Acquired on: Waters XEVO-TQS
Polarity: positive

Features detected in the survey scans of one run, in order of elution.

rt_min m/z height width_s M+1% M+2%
4.74 402.548 1.3e7 23 - -
4.74 831.410 1.0e7 19 - -
4.74 609.497 9.9e6 8 - -
4.74 91.031 9.3e6 11 - -
4.76 516.298 1.3e7 39 - -
4.76 610.329 1.1e7 53 - -
4.76 161.905 9.7e6 7 - -
4.80 306.140 1.0e7 8 - -
4.85 388.656 1.2e7 22 - -
4.85 334.884 1.1e7 12 - -
4.85 358.377 1.0e7 44 - -
4.87 161.969 1.2e7 14 - -
4.87 90.839 1.0e7 5 - -
4.89 162.161 1.2e7 13 - -
4.89 306.076 1.1e7 13 - -
4.90 578.004 1.1e7 5 - -
4.90 834.226 1.1e7 8 - -
4.90 751.338 9.9e6 8 - -
4.94 578.132 1.1e7 12 - -
4.96 401.843 9.8e6 10 - -
4.97 516.490 1.2e7 62 - -
4.97 761.259 1.2e7 12 - -
4.97 799.279 1.1e7 32 - -
4.97 799.663 1.0e7 10 - -
4.99 710.118 1.1e7 24 - -
4.99 534.029 1.1e7 17 - -
4.99 687.203 1.0e7 11 - -
4.99 799.471 9.7e6 12 - -
5.01 798.895 1.4e7 140 - -
5.01 118.113 1.0e7 16 - -
5.01 90.903 1.0e7 11 - -
5.03 751.402 1.1e7 8 - -
5.03 460.223 1.0e7 13 - -
5.04 117.857 1.1e7 8 - -
5.04 687.267 9.3e6 22 - -
5.06 534.221 1.1e7 22 - -
5.06 534.349 1.1e7 19 - -
5.08 799.023 1.3e7 205 - -
5.08 181.239 1.1e7 5 - -
5.08 118.241 1.1e7 18 - -
